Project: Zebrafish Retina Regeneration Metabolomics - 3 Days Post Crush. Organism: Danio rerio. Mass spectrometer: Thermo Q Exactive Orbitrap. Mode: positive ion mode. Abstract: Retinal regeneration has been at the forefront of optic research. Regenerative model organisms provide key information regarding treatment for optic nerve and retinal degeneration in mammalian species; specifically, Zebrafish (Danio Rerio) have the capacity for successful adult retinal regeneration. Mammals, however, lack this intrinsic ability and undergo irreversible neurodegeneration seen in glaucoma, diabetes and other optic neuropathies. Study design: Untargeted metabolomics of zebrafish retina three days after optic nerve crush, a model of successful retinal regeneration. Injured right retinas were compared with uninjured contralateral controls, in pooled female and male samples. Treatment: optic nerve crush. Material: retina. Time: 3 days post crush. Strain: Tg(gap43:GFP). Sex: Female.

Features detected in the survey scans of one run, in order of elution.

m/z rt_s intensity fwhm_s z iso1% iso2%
191.139 477 7.0e5 9 - - -
299.009 477 4.7e5 8 - - -
333.167 477 4.7e5 6 1 21 -
148.110 477 4.4e5 7 - - -
247.037 477 3.0e5 9 - - -
273.119 477 2.8e5 8 - - -
233.149 477 2.5e5 18 - - -
347.137 477 2.3e5 4 - - -
445.114 477 1.9e5 5 - - -
191.077 477 1.7e5 7 - - -
253.129 477 1.5e5 9 - - -
664.116 478 1.3e6 7 1 26 7
235.165 478 5.0e5 7 - - -
243.026 478 4.3e5 29 - - -
538.153 478 3.2e5 4 - - -
113.964 478 3.2e5 16 - - -
332.561 478 2.6e5 8 - - -
197.128 478 2.5e5 7 - - -
491.253 478 2.2e5 5 - - -
162.132 479 2.6e6 7 1 3 -
115.087 479 2.4e6 6 1 6 -
279.127 479 2.0e6 10 1 16 4
114.066 479 1.2e6 34 - - -
225.016 479 5.5e5 15 - - -
332.095 479 4.4e5 17 - - -
70.066 479 3.7e5 19 - - -
180.990 479 1.5e5 16 - - -
197.134 479 1.5e5 12 - - -
182.985 480 1.9e6 16 - - -
140.067 480 1.8e6 10 - - -
285.119 480 1.3e6 6 1 13 -
227.114 480 1.1e6 6 1 10 -
159.969 480 9.5e5 16 - - -
123.055 480 4.0e5 31 - - -
140.569 480 3.0e5 7 - - -
207.005 480 2.6e5 13 - - -
308.091 480 1.9e5 6 - - -
415.143 480 1.7e5 5 - - -
260.070 480 1.7e5 7 - - -
229.142 480 1.7e5 5 - - -
204.087 481 3.3e6 5 1 10 -
608.088 481 1.5e6 5 1 17 -
186.076 481 1.2e6 6 - - -
138.055 481 9.9e5 5 - - -
730.237 481 5.4e5 4 - - -
754.194 481 4.7e5 5 - - -
630.070 481 4.3e5 5 1 21 -
168.065 481 4.1e5 5 - - -
405.009 481 2.9e5 5 - - -
708.255 481 1.5e5 7 - - -
144.066 482 3.6e5 7 - - -
213.098 482 2.9e5 9 - - -
263.160 482 1.9e5 7 - - -
156.055 483 3.0e5 4 - - -
217.141 483 1.5e5 7 - - -
276.166 484 1.4e6 7 1 11 -
156.070 484 4.8e5 4 - - -
184.985 484 3.9e5 23 - - -
247.140 484 1.7e5 6 - - -
221.149 485 1.9e6 6 1 11 -
290.171 485 3.1e5 8 - - -
93.045 485 2.9e5 6 - - -
142.026 486 1.7e6 25 - - -
251.040 486 7.3e5 10 - - -
186.016 486 6.6e5 10 - - -
200.032 486 3.9e5 16 - - -
471.125 486 2.3e5 6 - - -
130.602 486 2.2e5 6 - - -
256.001 486 2.1e5 9 - - -
145.954 486 1.5e5 21 - - -
186.981 486 1.5e5 12 - - -
156.073 487 2.2e6 9 - - -
260.197 487 1.8e6 6 1 13 -
218.150 487 1.1e6 7 1 12 -
265.056 487 9.3e5 21 - - -
387.719 487 5.7e5 10 2 29 -
156.070 487 4.3e5 15 - - -
373.068 487 4.2e5 9 - - -
244.165 487 3.9e5 5 - - -
81.045 487 3.5e5 8 - - -
143.959 487 3.5e5 23 - - -
375.066 487 1.9e5 21 - - -
485.140 487 1.6e5 7 - - -
333.188 488 9.4e5 4 - - -
689.211 488 7.3e5 8 1 32 -
127.039 488 6.1e5 18 - - -
219.134 488 5.2e5 6 - - -
112.087 488 3.9e5 22 - - -
111.069 488 3.8e5 23 - - -
93.045 488 3.4e5 6 - - -
284.135 488 2.5e5 5 - - -
82.053 490 1.1e6 9 - - -
337.144 490 7.6e5 14 - - -
684.255 490 4.5e5 5 - - -
97.029 490 4.2e5 8 - - -
85.029 490 3.7e5 8 - - -
317.218 490 3.6e5 14 - - -
325.112 490 3.5e5 7 - - -
145.050 490 3.3e5 9 - - -
337.199 490 2.6e5 15 2 28 -
258.002 490 2.2e5 21 - - -
822.298 490 2.0e5 6 - - -
109.029 490 2.0e5 19 - - -
147.076 491 5.2e5 5 - - -
111.056 491 4.7e5 23 - - -
130.050 491 4.3e5 5 - - -
110.074 491 2.7e5 6 - - -
202.064 491 2.0e5 5 - - -
83.061 492 3.9e5 24 - - -
156.087 492 2.6e5 13 - - -
156.025 492 2.3e5 8 - - -
157.077 492 1.8e5 17 - - -
156.067 492 1.8e5 20 - - -
142.938 492 1.5e5 5 - - -
122.097 493 3.3e6 186 - - -
152.118 493 3.6e5 12 - - -
123.594 493 3.1e5 7 - - -
156.051 493 2.8e5 20 - - -
398.143 493 1.7e5 13 - - -
246.181 494 2.8e6 8 1 14 -
138.066 494 2.5e5 24 - - -
340.197 495 1.8e6 7 1 15 -
324.059 495 1.1e6 6 1 12 -
447.067 495 9.7e5 5 - - -
188.115 495 4.6e5 6 - - -
346.041 495 3.3e5 5 - - -
276.191 496 1.9e6 9 1 14 -
405.009 496 1.3e6 7 1 13 -
82.053 496 1.0e6 14 1 7 -
185.983 496 5.1e5 19 - - -
774.412 496 4.0e5 7 2 96 -
95.061 496 3.8e5 23 - - -
386.239 496 3.8e5 8 1 21 -
212.103 496 3.3e5 15 - - -
375.223 496 3.1e5 12 - - -
317.193 496 2.1e5 10 - - -
144.957 497 7.0e5 21 - - -
304.161 497 5.7e5 9 - - -
232.140 497 5.3e5 7 - - -
173.081 497 4.7e5 302 - - -
156.103 497 2.8e5 17 - - -
263.111 497 2.8e5 8 - - -
243.109 497 2.7e5 8 - - -
584.088 497 2.1e5 4 - - -
242.126 497 1.9e5 7 - - -
722.131 497 1.6e5 4 - - -
156.080 498 2.1e6 9 - - -
262.151 498 9.2e5 9 1 15 -
156.084 498 4.1e5 12 - - -
276.155 498 3.0e5 9 - - -
121.069 498 2.9e5 6 - - -
156.097 498 2.8e5 18 - - -
248.160 498 2.6e5 12 - - -
383.105 498 2.0e5 7 - - -
68.037 498 1.7e5 22 - - -
223.074 499 3.0e6 5 1 9 4
277.139 499 1.9e6 7 1 14 -
355.154 499 8.2e5 12 - - -
161.165 499 7.9e5 39 1 12 -
156.083 499 5.9e5 6 - - -
263.123 499 2.8e5 7 - - -
171.089 499 1.7e5 9 - - -
258.999 499 1.5e5 15 - - -
304.151 500 2.2e5 7 - - -
245.056 501 8.4e5 7 - - -
303.177 501 2.8e5 7 - - -
164.008 501 2.7e5 12 - - -
162.967 501 2.4e5 18 - - -
299.121 501 2.2e5 6 - - -
134.027 501 1.9e5 9 - - -
333.128 501 1.5e5 14 - - -
200.040 502 7.9e5 9 - - -
156.056 502 3.9e5 10 - - -
270.119 502 2.2e5 7 - - -
368.063 502 1.7e5 13 - - -
157.077 502 1.6e5 5 - - -
307.161 502 1.6e5 7 - - -
289.161 503 3.4e5 5 - - -
251.160 503 3.1e5 8 - - -
112.006 506 2.1e6 8 1 4 14
152.036 506 2.0e6 10 1 9 7
241.999 506 1.7e6 7 1 5 26
223.989 506 6.4e5 7 1 27 26
82.014 506 6.1e5 10 - - -
146.030 506 5.6e5 9 1 12 14
94.046 506 5.6e5 8 - - -
179.991 506 3.4e5 15 - - -
192.062 506 3.4e5 12 - - -
68.983 506 3.2e5 9 - - -
310.037 506 2.6e5 10 - - -
86.993 506 1.9e5 9 - - -
225.052 506 1.8e5 15 - - -
268.960 506 1.7e5 10 - - -
293.971 506 1.7e5 10 - - -
286.958 506 1.6e5 7 - - -
218.983 506 1.6e5 6 - - -
132.014 506 1.5e5 7 - - -
161.980 506 1.5e5 15 - - -
111.010 507 2.0e6 9 1 7 4
224.051 507 1.6e6 15 1 8 16
129.020 507 1.3e6 9 1 11 4
169.046 507 9.6e5 12 1 12 17
265.015 507 7.0e5 7 1 23 32
82.538 507 5.8e5 8 - - -
111.012 507 4.8e5 8 - - -
243.000 507 4.0e5 7 - - -
203.006 507 3.2e5 15 - - -
170.066 507 2.6e5 9 - - -
155.030 507 1.9e5 8 - - -
123.040 507 1.6e5 9 - - -
333.053 508 1.9e5 12 - - -
220.647 510 1.8e5 15 - - -
357.249 513 2.1e6 12 1 18 -
123.079 514 2.8e5 4 - - -
242.642 515 2.4e6 12 2 21 -
156.070 515 4.2e5 9 - - -
276.023 515 3.8e5 15 - - -
333.115 515 3.2e5 15 - - -
246.033 516 3.2e5 19 - - -
82.053 518 5.8e5 31 - - -
323.138 518 1.9e5 17 - - -
298.005 518 1.9e5 12 - - -
123.079 519 4.5e5 24 - - -
261.037 520 1.2e6 25 1 7 -
324.125 520 6.6e5 26 - - -
255.145 520 1.6e5 9 - - -
156.073 521 1.5e6 14 - - -
185.128 522 1.4e6 13 2 20 -
369.249 522 5.1e5 10 1 19 -
233.149 522 2.7e5 14 - - -
323.119 522 2.3e5 27 - - -
309.165 523 1.9e6 13 1 13 -
181.139 523 1.8e6 40 - - -
205.155 523 5.7e5 24 - - -
325.135 523 2.4e5 21 - - -
156.082 524 3.4e5 19 - - -
373.068 524 2.4e5 22 - - -
127.039 524 2.1e5 8 - - -
156.080 525 1.3e6 16 - - -
400.148 525 2.6e5 29 - - -
110.074 525 1.5e5 13 - - -
851.263 526 7.6e5 7 1 34 11
104.107 526 6.9e5 4 - - -
444.031 526 2.2e5 5 - - -
606.084 526 1.9e5 5 - - -
85.029 526 1.7e5 8 - - -
97.029 526 1.6e5 8 - - -
846.307 526 1.6e5 7 - - -
325.160 527 4.4e5 7 - - -
156.083 527 2.7e5 8 - - -
156.090 527 1.5e5 13 - - -
227.655 528 1.5e5 16 - - -
288.289 529 2.8e5 300 1 21 -
243.158 529 2.7e5 8 2 30 -
156.057 529 2.0e5 14 - - -
206.055 529 1.7e5 35 - - -
200.041 530 7.4e5 21 1 7 -
132.077 531 1.3e6 24 - - -
104.107 531 1.0e6 4 - - -
164.008 531 3.7e5 30 - - -
323.138 531 1.5e5 12 - - -
142.948 532 4.5e5 25 - - -
283.019 532 3.0e5 26 - - -
240.029 532 1.7e5 27 - - -
305.001 532 1.5e5 19 - - -
449.077 535 5.3e5 16 1 16 9
164.930 535 1.8e5 24 - - -
427.095 536 1.3e6 17 1 13 10
185.990 536 2.2e5 17 - - -
405.009 538 6.8e5 7 1 10 -
603.023 539 2.0e5 7 - - -
156.080 540 6.8e5 13 - - -
511.096 540 5.9e5 9 1 19 -
489.114 541 2.9e6 9 1 15 3
177.123 541 9.3e5 35 1 9 -
123.079 541 2.2e5 4 - - -
245.061 541 2.0e5 9 - - -
112.051 541 1.8e5 12 - - -
246.181 542 2.0e5 9 - - -
399.144 543 1.4e6 31 - - -
484.116 543 3.5e5 7 1 17 -
308.081 543 3.1e5 10 2 24 -
307.083 544 3.5e6 9 2 22 -
635.141 544 1.6e6 7 1 21 8
198.087 544 2.9e5 24 - - -
657.123 544 2.3e5 8 1 23 -
130.050 544 2.1e5 19 - - -
68.128 544 2.1e5 6 - - -
228.098 544 1.5e5 10 - - -
176.103 545 3.0e6 22 1 6 1
344.058 545 5.3e5 28 1 12 -
332.095 545 5.0e5 21 1 13 -
147.076 545 2.1e5 10 - - -
487.213 547 2.2e5 5 - - -
651.105 548 2.3e5 16 1 20 -
178.059 550 2.6e6 7 1 6 -
326.056 550 3.5e5 18 - - -
97.029 550 2.1e5 7 - - -
127.039 550 2.0e5 7 - - -
104.107 551 7.2e5 5 - - -
85.029 551 1.8e5 8 - - -
345.030 553 1.8e5 21 2 28 -
168.016 554 1.6e5 35 - - -
195.968 555 3.1e5 54 - - -
232.928 557 6.3e5 25 - - -
84.960 558 2.6e6 31 - - -
129.979 558 2.2e5 30 - - -
143.997 559 2.0e6 30 1 4 -
214.917 559 9.9e5 25 1 3 -
167.013 560 2.9e6 36 - - -
255.944 560 4.9e5 24 - - -
300.915 560 2.3e5 37 - - -
273.954 560 2.3e5 25 - - -
284.899 560 1.6e5 35 - - -
282.905 561 5.1e5 35 - - -
177.958 561 4.4e5 63 - - -
208.039 561 2.1e5 40 - - -
218.984 561 1.9e5 51 - - -
266.889 562 1.5e5 32 - - -
152.947 563 4.8e5 117 - - -
136.931 564 2.0e5 62 - - -
350.892 564 1.8e5 36 - - -
185.023 566 2.2e5 36 - - -
218.186 571 1.5e5 24 - - -
222.929 576 1.5e5 117 - - -
204.918 581 3.2e5 114 - - -
226.900 582 1.9e5 111 - - -
184.068 586 1.5e5 12 - - -
178.059 588 9.9e5 34 - - -
234.181 588 1.6e5 42 - - -
175.119 589 1.5e5 87 - - -
184.069 594 2.2e5 10 - - -
181.139 598 5.4e5 93 - - -
298.187 598 5.2e5 32 - - -
184.069 598 3.0e5 10 - - -
191.147 600 5.8e5 282 - - -
205.138 600 3.4e5 125 - - -
268.025 603 3.3e5 57 - - -
319.997 603 1.5e5 52 - - -
185.077 605 2.5e6 47 - - -
132.077 605 4.2e5 32 - - -
146.982 611 2.0e5 45 - - -
367.139 612 7.6e5 31 - - -
222.029 612 5.7e5 41 1 6 8
184.069 612 3.6e5 41 - - -
186.078 613 4.1e5 45 - - -
185.070 613 1.8e5 41 - - -
389.121 614 3.7e5 31 1 14 -
228.037 615 2.9e5 81 - - -
326.014 616 3.1e5 90 - - -
134.081 616 1.8e5 80 - - -
184.079 617 1.5e5 41 - - -
184.077 618 2.5e5 17 1 22 -
184.070 621 2.9e5 14 - - -
146.165 627 4.5e5 57 - - -
206.152 629 9.6e5 31 2 27 -
176.128 647 2.7e5 83 - - -
220.934 654 3.4e5 121 - - -
288.922 654 2.6e5 63 - - -
226.951 666 2.1e5 48 - - -
262.907 675 3.0e5 37 - - -
90.977 676 2.8e5 74 - - -
142.948 679 1.3e6 44 - - -
366.040 680 2.4e5 39 - - -
164.930 682 9.0e5 41 - - -
200.974 682 3.8e5 17 - - -
298.951 682 1.6e5 32 - - -
84.081 684 3.6e6 9 - - -
344.058 686 5.0e5 49 - - -
320.933 686 1.8e5 30 - - -
200.974 687 4.3e5 8 - - -
80.948 693 1.9e5 38 - - -
83.061 697 2.5e5 27 - - -
297.082 699 3.0e5 25 - - -
221.153 700 3.1e5 20 - - -
223.063 700 2.6e5 22 - - -
135.102 704 3.3e6 5 - - -
114.066 705 1.4e6 268 1 5 -
137.107 713 1.7e5 15 - - -
149.117 723 6.2e5 287 - - -
137.107 724 1.9e5 8 - - -
137.107 729 1.8e5 4 - - -
135.102 740 3.6e6 13 - - -
163.133 749 5.3e5 134 - - -
137.107 749 1.9e5 10 - - -
135.101 751 3.5e6 3 - - -
122.097 756 3.0e6 10 - - -
135.102 769 3.6e6 19 - - -
135.102 776 3.6e6 9 - - -
137.107 778 1.9e5 34 - - -
124.087 794 2.8e6 151 - - -
149.117 794 6.0e5 24 - - -
130.159 804 3.1e6 16 - - -
163.133 808 5.1e5 13 - - -
137.107 810 1.9e5 7 - - -
149.117 812 6.3e5 4 - - -
149.117 816 6.1e5 9 - - -
137.107 820 2.0e5 9 - - -
163.133 823 4.9e5 12 - - -
149.117 827 6.0e5 6 - - -
150.128 835 2.5e6 37 - - -
149.117 836 6.1e5 8 - - -
163.133 839 5.0e5 4 - - -
163.133 843 4.9e5 7 - - -
149.117 845 6.4e5 13 - - -
137.107 851 2.0e5 30 - - -
163.133 853 5.0e5 5 - - -
122.099 853 3.0e5 8 - - -
149.117 854 6.4e5 23 - - -
150.128 859 2.7e6 22 - - -
137.107 859 1.9e5 7 - - -
163.133 864 5.2e5 18 - - -
163.133 876 5.0e5 6 - - -
